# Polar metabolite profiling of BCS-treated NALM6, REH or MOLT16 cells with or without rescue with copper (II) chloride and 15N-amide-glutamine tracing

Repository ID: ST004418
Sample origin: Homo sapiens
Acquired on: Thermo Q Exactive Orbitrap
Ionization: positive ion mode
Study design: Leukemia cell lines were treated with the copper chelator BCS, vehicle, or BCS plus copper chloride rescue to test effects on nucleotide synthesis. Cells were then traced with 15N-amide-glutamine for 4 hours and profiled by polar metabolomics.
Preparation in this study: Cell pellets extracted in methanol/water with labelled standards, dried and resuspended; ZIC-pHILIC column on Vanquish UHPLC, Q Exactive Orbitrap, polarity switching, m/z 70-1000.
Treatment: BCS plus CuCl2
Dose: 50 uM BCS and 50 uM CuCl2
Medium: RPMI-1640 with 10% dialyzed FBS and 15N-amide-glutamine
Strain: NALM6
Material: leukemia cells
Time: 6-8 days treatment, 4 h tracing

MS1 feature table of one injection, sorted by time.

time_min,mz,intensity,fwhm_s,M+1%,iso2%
19.07,708.308,3.8e5,20,-,-
19.07,613.335,3.5e5,23,-,-
19.07,976.660,3.2e5,19,-,-
19.07,89.107,3.2e5,35,-,-
19.07,908.741,3.1e5,16,-,-
19.07,70.315,2.8e5,17,-,-
19.07,70.754,2.8e5,16,-,-
19.07,73.196,2.8e5,22,-,-
19.07,311.217,2.8e5,26,-,-
19.07,444.849,1.7e5,12,-,-
19.09,466.855,9.1e5,16,-,-
19.09,561.826,9.0e5,23,-,-
19.09,948.759,8.8e5,19,-,-
19.09,932.700,7.7e5,22,-,-
19.09,954.678,7.2e5,22,-,-
19.09,687.795,7.1e5,17,-,-
19.09,970.740,6.2e5,17,-,-
19.09,813.770,6.1e5,16,-,-
19.09,554.812,5.9e5,20,-,-
19.09,855.758,4.6e5,23,-,-
19.09,888.734,4.1e5,23,-,-
19.09,477.845,4.1e5,19,-,-
19.09,686.325,3.9e5,23,-,-
19.09,550.871,3.7e5,19,-,-
19.09,824.761,3.6e5,26,-,-
19.09,770.307,3.4e5,19,89,-
19.09,865.280,3.3e5,26,108,-
19.09,378.877,2.7e5,35,-,-
19.09,356.911,2.7e5,19,-,-
19.09,317.914,2.5e5,25,-,-
19.09,761.287,2.5e5,14,-,-
19.09,972.715,2.4e5,29,-,-
19.09,719.300,2.1e5,14,-,-
19.09,217.104,1.7e5,13,-,-
19.09,91.421,1.7e5,13,-,-
19.09,73.195,1.5e5,19,-,-
19.09,84.532,1.3e5,12,-,-
19.12,625.784,6.8e5,19,-,-
19.12,465.885,5.9e5,26,-,-
19.12,426.867,5.2e5,28,-,-
19.12,939.746,4.8e5,28,-,-
19.12,870.696,4.8e5,19,-,-
19.12,404.885,4.8e5,26,-,-
19.12,981.735,4.4e5,16,-,-
19.12,781.297,4.1e5,17,67,-
19.12,889.740,3.9e5,16,-,-
19.12,418.960,3.5e5,28,-,-
19.12,106.972,3.5e5,20,-,-
19.12,709.779,3.4e5,25,-,-
19.12,602.349,3.2e5,17,-,-
19.12,75.200,2.9e5,17,-,-
19.12,885.290,2.9e5,25,-,-
19.12,298.921,2.9e5,29,-,-
19.12,100.751,1.9e5,14,-,-
19.12,86.974,1.5e5,23,-,-
19.14,403.884,8.3e5,26,-,-
19.14,946.787,7.5e5,16,-,-
19.14,583.809,7.2e5,29,-,-
19.14,633.846,6.5e5,23,-,-
19.14,413.859,6.2e5,22,-,-
19.14,812.300,5.7e5,13,-,-
19.14,340.901,5.7e5,30,-,-
19.14,559.854,5.4e5,26,-,-
19.14,678.766,4.4e5,16,-,-
19.14,897.752,3.4e5,32,-,-
19.14,666.820,2.9e5,19,-,-
19.14,705.833,2.5e5,25,-,-
19.14,88.978,2.0e5,13,-,-
19.14,85.219,1.8e5,29,-,-
19.14,72.757,1.8e5,29,-,-
19.14,302.904,1.7e5,7,-,-
19.17,425.866,8.2e5,23,-,-
19.17,435.853,7.9e5,17,-,-
19.17,129.139,7.6e5,86,-,-
19.17,497.855,6.6e5,19,-,-
19.17,910.717,6.2e5,17,-,-
19.17,528.855,6.1e5,23,-,-
19.17,442.899,5.6e5,19,-,-
19.17,802.778,5.4e5,20,-,-
19.17,398.883,5.4e5,26,-,-
19.17,926.781,4.7e5,23,-,-
19.17,169.980,3.9e5,32,-,-
19.17,234.901,3.8e5,22,-,-
19.17,526.831,3.7e5,26,-,-
19.17,655.328,2.9e5,13,-,-
19.17,172.153,2.9e5,56,-,-
19.17,528.888,2.8e5,28,-,-
19.17,739.310,2.7e5,28,-,-
19.17,98.310,1.8e5,12,-,-
19.17,80.085,1.4e5,29,-,-
19.19,319.902,7.6e5,28,-,-
19.19,771.777,6.3e5,20,-,-
19.19,594.803,6.2e5,25,-,-
19.19,590.855,6.2e5,17,-,-
19.19,128.992,5.9e5,32,-,-
19.19,711.751,5.1e5,19,-,-
19.19,549.870,4.9e5,23,-,-
19.19,292.875,4.9e5,33,-,-
19.19,625.799,4.4e5,12,-,-
19.19,644.336,3.9e5,19,-,-
